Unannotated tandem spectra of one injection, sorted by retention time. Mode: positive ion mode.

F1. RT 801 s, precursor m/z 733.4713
310.935 (16)
449.048 (16)
467.104 (19)
475.022 (19)
479.103 (25)
483.179 (15)
510.240 (15)
662.484 (17)
673.284 (17)
689.307 (34)
695.521 (15)
698.432 (27)
715.180 (22)
715.464 (31)
716.549 (28)
717.482 (25)
718.366 (21)
731.452 (100)

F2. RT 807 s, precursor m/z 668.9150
283.128 (80)
284.112 (12)
311.155 (100)
312.178 (17)

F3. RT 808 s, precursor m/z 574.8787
257.128 (4)
259.136 (7)
260.006 (4)
263.062 (4)
276.119 (15)
277.119 (5)
280.144 (13)
281.178 (4)
376.108 (6)
394.066 (8)
527.292 (7)
538.358 (47)
539.353 (22)
540.461 (12)
544.412 (5)
556.430 (100)
557.402 (30)
558.387 (10)

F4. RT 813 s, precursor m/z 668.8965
283.150 (28)
285.141 (5)
311.163 (100)
318.015 (5)
333.003 (15)
335.007 (16)
358.153 (7)
372.928 (7)
387.960 (5)
389.116 (11)
440.055 (5)
441.398 (6)
446.869 (7)
552.244 (7)
585.085 (10)
601.391 (11)
650.420 (5)
651.517 (6)

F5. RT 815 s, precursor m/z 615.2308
251.074 (26)
277.023 (19)
299.084 (21)
319.136 (38)
328.928 (21)
337.136 (32)
358.977 (46)
360.177 (22)
360.961 (22)
393.038 (28)
515.243 (35)
517.123 (19)
530.990 (30)
533.171 (100)
534.139 (55)
535.112 (21)
555.291 (19)
598.431 (46)

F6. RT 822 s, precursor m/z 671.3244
241.960 (29)
283.112 (39)
301.111 (32)
333.079 (57)
334.022 (38)
373.077 (40)
388.993 (58)
448.263 (34)
491.076 (33)
499.209 (43)
531.248 (35)
562.359 (53)
612.380 (46)
625.351 (36)
626.253 (37)
637.443 (31)
654.519 (44)
669.338 (100)

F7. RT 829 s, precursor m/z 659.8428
393.043 (18)
409.212 (23)
425.054 (28)
440.992 (16)
486.221 (17)
489.151 (25)
545.991 (16)
573.211 (29)
601.410 (100)
602.313 (47)
608.272 (18)
615.302 (18)
629.321 (25)
641.257 (50)
641.423 (30)
642.294 (26)
642.545 (20)
643.384 (37)

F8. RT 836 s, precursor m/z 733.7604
274.118 (17)
415.961 (12)
437.071 (15)
511.083 (17)
512.150 (12)
513.256 (29)
536.371 (16)
549.220 (12)
554.340 (100)
555.310 (18)
572.172 (15)
578.814 (17)
604.555 (15)
613.147 (13)
636.459 (15)
714.401 (27)
715.464 (18)
716.413 (43)

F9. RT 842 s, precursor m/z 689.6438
334.928 (51)
399.335 (36)
409.016 (46)
435.035 (42)
449.199 (34)
479.147 (46)
502.178 (43)
531.209 (36)
607.205 (51)
626.057 (45)
626.524 (36)
642.307 (100)
643.251 (48)
643.484 (36)
644.000 (46)
655.355 (67)
671.334 (48)
673.442 (36)

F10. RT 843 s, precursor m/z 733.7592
423.115 (47)
451.999 (32)
480.209 (35)
512.196 (45)
513.136 (42)
536.173 (45)
536.452 (36)
537.300 (35)
554.325 (100)
555.274 (54)
573.336 (36)
651.274 (68)
665.287 (63)
688.393 (37)
689.401 (33)
710.397 (38)
716.248 (57)
716.487 (49)

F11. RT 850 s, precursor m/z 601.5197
301.081 (19)
352.053 (15)
362.047 (23)
414.928 (45)
436.993 (33)
502.368 (35)
520.428 (20)
521.211 (18)
542.147 (15)
542.432 (24)
546.585 (24)
547.334 (16)
566.678 (15)
571.429 (20)
582.299 (22)
583.352 (100)
584.147 (61)
585.235 (37)

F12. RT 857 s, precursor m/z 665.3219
270.946 (100)
271.943 (14)
272.846 (7)
525.223 (3)
607.237 (6)
647.342 (3)
648.217 (3)
663.466 (17)

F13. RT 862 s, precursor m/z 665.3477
209.022 (45)
222.959 (43)
250.928 (53)
270.951 (61)
349.991 (48)
411.069 (42)
432.210 (46)
489.180 (42)
490.397 (45)
497.206 (56)
552.169 (59)
562.272 (41)
607.365 (44)
608.618 (53)
633.303 (70)
638.338 (44)
663.309 (100)
663.637 (81)

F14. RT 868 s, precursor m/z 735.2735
385.076 (20)
479.138 (29)
480.241 (22)
501.216 (29)
502.182 (61)
503.158 (22)
519.055 (53)
520.241 (93)
522.511 (23)
622.210 (19)
646.680 (19)
653.220 (54)
653.577 (23)
654.056 (65)
654.410 (96)
655.304 (23)
655.520 (19)
733.519 (100)

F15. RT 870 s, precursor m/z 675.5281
222.984 (85)
279.897 (42)
314.746 (76)
334.994 (94)
336.961 (69)
349.053 (46)
357.053 (41)
393.176 (70)
408.084 (52)
419.040 (48)
451.132 (100)
503.209 (82)
546.303 (45)
593.298 (46)
595.616 (63)
604.241 (75)
643.272 (44)
657.319 (52)

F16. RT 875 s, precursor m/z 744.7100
607.285 (13)
608.244 (4)
609.334 (4)
663.350 (100)
664.304 (34)
665.377 (10)

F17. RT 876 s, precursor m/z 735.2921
278.928 (5)
294.941 (5)
435.132 (8)
451.020 (8)
456.205 (9)
503.963 (5)
534.146 (5)
548.165 (6)
615.303 (6)
636.193 (8)
653.279 (57)
653.915 (6)
654.364 (100)
655.262 (44)
663.320 (12)
688.241 (7)
715.458 (10)
733.455 (29)

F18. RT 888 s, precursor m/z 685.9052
226.959 (43)
394.210 (30)
422.053 (49)
428.157 (100)
515.272 (32)
531.209 (25)
569.273 (36)
585.148 (42)
585.510 (84)
603.331 (56)
613.366 (33)
616.616 (65)
623.180 (40)
629.335 (44)
666.820 (24)
667.202 (28)
667.486 (87)
670.522 (72)

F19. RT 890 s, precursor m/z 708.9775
551.167 (3)
607.279 (21)
608.265 (12)
609.270 (4)
639.424 (8)
663.370 (100)
664.337 (34)
665.343 (9)

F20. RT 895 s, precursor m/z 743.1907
607.287 (24)
608.318 (8)
663.388 (100)
664.364 (42)
665.384 (6)

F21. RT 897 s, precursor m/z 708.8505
607.325 (21)
608.284 (11)
609.285 (5)
639.408 (15)
640.441 (8)
663.362 (100)
664.340 (32)
665.267 (6)

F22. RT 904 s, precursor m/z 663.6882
211.029 (5)
368.959 (8)
391.959 (6)
477.265 (5)
491.306 (10)
495.136 (52)
496.092 (21)
551.182 (81)
552.222 (46)
553.216 (15)
581.030 (6)
590.522 (5)
607.227 (100)
608.260 (45)
608.614 (15)
629.517 (5)
635.423 (5)
644.413 (6)

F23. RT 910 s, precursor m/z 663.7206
306.959 (8)
365.959 (8)
416.084 (7)
430.148 (6)
462.959 (11)
495.126 (29)
496.104 (21)
544.353 (8)
551.148 (89)
552.227 (38)
552.816 (11)
575.491 (7)
607.292 (100)
607.949 (6)
608.255 (45)
633.210 (10)
645.396 (12)
647.402 (13)

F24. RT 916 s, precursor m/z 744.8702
318.053 (8)
332.959 (7)
357.981 (5)
390.147 (10)
463.048 (6)
467.334 (9)
517.209 (5)
572.459 (9)
602.934 (7)
661.334 (11)
663.031 (7)
663.343 (9)
664.409 (100)
665.503 (36)
666.334 (5)
678.428 (7)
689.178 (9)
728.179 (8)

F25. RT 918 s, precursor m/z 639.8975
220.909 (26)
225.021 (29)
258.928 (33)
300.147 (29)
302.969 (30)
330.897 (24)
337.250 (21)
340.866 (21)
429.147 (21)
432.054 (31)
457.338 (24)
528.188 (36)
542.241 (20)
553.203 (73)
562.397 (22)
594.374 (37)
603.866 (21)
623.514 (100)

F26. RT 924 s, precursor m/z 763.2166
412.871 (5)
413.132 (28)
414.162 (6)
529.288 (89)
530.247 (42)
531.106 (8)
545.153 (8)
546.223 (5)
546.726 (10)
547.195 (45)
548.178 (32)
549.275 (14)
561.217 (8)
562.227 (7)
680.792 (5)
681.358 (100)
682.295 (73)
683.318 (12)

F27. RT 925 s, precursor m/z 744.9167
324.928 (6)
413.006 (5)
458.932 (7)
460.053 (8)
487.203 (5)
489.116 (8)
553.148 (6)
607.272 (8)
608.314 (13)
629.377 (7)
663.339 (10)
664.371 (100)
665.273 (8)
665.464 (13)
665.782 (6)
725.544 (9)
726.288 (6)
743.258 (9)

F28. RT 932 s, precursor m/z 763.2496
339.994 (79)
433.211 (61)
530.312 (68)
538.241 (40)
546.178 (47)
547.117 (50)
549.213 (36)
561.150 (54)
600.304 (38)
610.272 (43)
649.303 (44)
681.563 (60)
681.901 (60)
683.900 (100)
700.397 (33)
717.520 (67)
744.211 (70)
745.579 (58)

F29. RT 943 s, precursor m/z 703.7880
242.888 (10)
284.883 (7)
303.866 (10)
375.992 (14)
390.943 (6)
418.985 (67)
420.974 (6)
435.028 (19)
475.117 (9)
515.054 (7)
569.262 (100)
570.280 (27)
619.553 (11)
621.345 (15)
622.368 (7)
646.209 (7)
666.303 (6)
685.396 (12)

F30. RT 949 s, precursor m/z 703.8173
262.963 (6)
403.147 (8)
417.930 (7)
419.035 (32)
419.991 (5)
469.209 (7)
522.273 (5)
531.334 (5)
569.238 (100)
570.142 (11)
570.388 (12)
570.538 (6)
621.179 (12)
621.681 (6)
623.324 (7)
637.242 (7)
659.335 (6)
685.241 (9)

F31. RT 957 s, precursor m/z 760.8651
316.960 (4)
375.147 (3)
478.933 (5)
482.245 (6)
546.303 (4)
551.241 (6)
562.119 (4)
677.620 (3)
678.241 (3)
678.497 (4)
680.524 (4)
681.382 (100)
682.308 (15)
682.497 (12)
683.318 (23)
743.414 (11)

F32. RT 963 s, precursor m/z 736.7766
236.046 (18)
259.127 (17)
276.131 (26)
456.145 (48)
457.243 (15)
474.289 (14)
480.196 (29)
481.147 (12)
498.318 (13)
538.350 (100)
539.345 (56)
540.451 (18)
556.434 (78)
557.345 (30)
558.402 (23)
573.951 (12)
574.395 (55)
718.546 (12)

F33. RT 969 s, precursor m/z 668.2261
586.344 (84)
587.300 (100)
588.277 (19)
589.282 (4)

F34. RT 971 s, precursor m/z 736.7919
276.058 (14)
276.304 (13)
294.135 (11)
456.223 (41)
457.113 (24)
458.106 (12)
480.197 (30)
510.426 (15)
538.430 (100)
539.360 (41)
540.336 (18)
556.457 (76)
558.448 (20)
560.303 (12)
574.241 (39)
615.440 (40)
616.451 (20)
718.492 (12)

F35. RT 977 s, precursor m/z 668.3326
341.057 (11)
387.148 (11)
391.085 (4)
419.022 (7)
483.271 (4)
510.116 (4)
523.231 (8)
580.272 (5)
586.364 (29)
587.338 (100)
587.703 (4)
588.336 (28)
588.575 (15)
589.586 (4)
590.266 (5)
598.147 (4)
648.486 (18)
652.553 (5)

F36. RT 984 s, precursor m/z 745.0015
318.241 (17)
386.022 (11)
433.092 (69)
434.105 (29)
462.241 (12)
493.022 (13)
575.272 (20)
630.310 (11)
644.179 (13)
663.297 (35)
664.353 (100)
664.506 (32)
665.216 (15)
678.025 (34)
687.304 (11)
727.496 (24)
727.736 (22)
743.311 (32)

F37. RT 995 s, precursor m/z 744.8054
364.960 (4)
418.960 (5)
433.115 (6)
461.014 (8)
463.115 (5)
487.043 (8)
504.209 (4)
516.303 (4)
608.325 (10)
663.387 (19)
663.880 (7)
664.330 (100)
665.320 (10)
673.303 (11)
725.303 (5)
726.404 (10)
728.290 (12)
729.324 (5)

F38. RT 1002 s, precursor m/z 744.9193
327.022 (10)
371.140 (7)
463.209 (7)
489.178 (7)
537.153 (10)
609.055 (7)
637.300 (23)
661.397 (10)
663.245 (20)
664.320 (100)
664.720 (14)
665.412 (33)
666.428 (9)
686.523 (7)
700.115 (6)
702.366 (9)
712.959 (10)
727.429 (18)

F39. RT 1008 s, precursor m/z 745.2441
309.084 (35)
333.022 (36)
337.066 (60)
424.959 (36)
462.979 (98)
464.033 (35)
489.087 (100)
608.319 (76)
633.397 (47)
661.117 (40)
662.491 (36)
664.129 (73)
664.475 (72)
665.328 (93)
674.304 (56)
683.435 (40)
743.214 (86)
743.629 (79)

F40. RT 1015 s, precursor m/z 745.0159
241.021 (26)
349.335 (27)
445.147 (27)
454.188 (32)
461.201 (45)
463.071 (73)
464.053 (36)
489.180 (100)
661.392 (87)
663.149 (26)
663.467 (55)
665.327 (56)
665.897 (34)
671.254 (28)
682.147 (26)
699.378 (55)
700.649 (32)
725.560 (28)

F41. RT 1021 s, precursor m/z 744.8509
235.959 (40)
391.027 (35)
449.116 (35)
463.100 (69)
465.210 (31)
489.120 (100)
530.272 (36)
551.361 (68)
653.116 (27)
662.898 (45)
663.804 (45)
664.457 (87)
695.812 (49)
697.342 (71)
726.359 (30)
726.652 (33)
727.523 (55)
743.269 (43)

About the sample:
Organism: Fungi
Acquired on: amaZon X
Preparation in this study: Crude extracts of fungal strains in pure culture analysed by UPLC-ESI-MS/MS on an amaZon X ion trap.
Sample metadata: material: crude extract of pure fungal culture; setting: root endosphere isolate; method: UPLC-ESI-MS/MS, amaZon X
Project: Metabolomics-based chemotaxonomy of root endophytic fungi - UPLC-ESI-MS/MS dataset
